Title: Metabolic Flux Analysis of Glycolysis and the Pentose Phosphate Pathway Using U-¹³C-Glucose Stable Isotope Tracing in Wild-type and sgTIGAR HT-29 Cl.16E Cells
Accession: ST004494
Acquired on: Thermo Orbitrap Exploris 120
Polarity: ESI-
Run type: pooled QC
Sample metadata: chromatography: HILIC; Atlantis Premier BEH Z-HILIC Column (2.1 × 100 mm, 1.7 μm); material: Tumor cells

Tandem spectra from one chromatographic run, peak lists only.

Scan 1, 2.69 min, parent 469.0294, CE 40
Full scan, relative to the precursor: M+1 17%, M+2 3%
[
	[59.014,10]
	[61.988,3]
	[74.965,3]
	[135.000,3]
	[141.018,13]
	[172.912,2]
	[201.071,27]
	[202.054,3]
	[202.079,100]
	[202.103,4]
	[203.087,87]
]

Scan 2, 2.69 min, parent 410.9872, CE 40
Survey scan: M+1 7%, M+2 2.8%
[
	[59.014,10]
	[110.858,2]
	[141.017,7]
	[201.071,28]
	[202.079,100]
	[203.087,82]
	[246.981,13]
	[328.988,3]
]

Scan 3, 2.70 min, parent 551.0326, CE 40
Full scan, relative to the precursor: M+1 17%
[
	[59.014,6]
	[61.988,3]
	[74.936,2]
	[88.083,2]
	[116.974,3]
	[141.017,8]
	[201.071,25]
	[202.079,100]
	[203.087,83]
	[216.936,2]
	[320.001,2]
]

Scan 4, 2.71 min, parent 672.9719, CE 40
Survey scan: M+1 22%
[
	[61.988,3]
	[127.054,2]
	[162.972,2]
	[201.072,24]
	[202.056,2]
	[202.079,100]
	[202.103,4]
	[203.087,83]
	[246.982,4]
	[328.983,2]
]

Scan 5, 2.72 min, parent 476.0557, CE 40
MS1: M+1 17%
[
	[59.014,2]
	[141.018,2]
	[148.043,11]
	[175.873,2]
	[177.783,2]
	[201.072,26]
	[202.079,100]
	[203.087,75]
	[230.047,12]
	[437.452,3]
]

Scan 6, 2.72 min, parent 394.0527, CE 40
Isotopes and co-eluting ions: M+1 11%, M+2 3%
[
	[80.914,2]
	[148.043,10]
	[201.071,25]
	[202.079,100]
	[203.052,2]
	[203.087,81]
	[230.046,6]
]

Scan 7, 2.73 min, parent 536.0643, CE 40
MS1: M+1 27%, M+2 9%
[
	[148.044,5]
	[201.027,5]
	[201.072,28]
	[201.889,2]
	[202.079,100]
	[202.978,3]
	[203.087,87]
	[208.951,2]
	[221.756,2]
	[290.056,7]
	[340.003,2]
]

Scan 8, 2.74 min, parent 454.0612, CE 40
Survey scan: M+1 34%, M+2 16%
[
	[148.044,4]
	[201.026,3]
	[201.072,23]
	[202.079,100]
	[203.052,2]
	[203.087,87]
	[208.001,3]
	[290.055,6]
]

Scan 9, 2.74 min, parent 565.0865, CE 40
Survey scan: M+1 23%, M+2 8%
[
	[59.014,2]
	[148.044,5]
	[201.071,27]
	[202.079,100]
	[202.977,2]
	[203.087,80]
	[319.078,6]
]

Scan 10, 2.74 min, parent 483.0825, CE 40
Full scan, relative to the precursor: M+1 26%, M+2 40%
[
	[71.889,2]
	[148.044,7]
	[201.072,25]
	[202.079,100]
	[203.053,2]
	[203.087,96]
	[219.084,3]
	[319.077,5]
]

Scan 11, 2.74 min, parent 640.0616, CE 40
[
	[148.044,5]
	[148.934,2]
	[161.814,2]
	[201.072,30]
	[202.079,100]
	[202.978,3]
	[203.087,90]
	[230.046,3]
]

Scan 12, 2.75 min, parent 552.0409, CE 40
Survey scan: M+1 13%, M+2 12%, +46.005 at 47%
[
	[84.997,2]
	[188.036,2]
	[201.022,2]
	[201.071,22]
	[202.079,100]
	[202.103,4]
	[202.978,3]
	[203.087,77]
	[306.034,6]
]
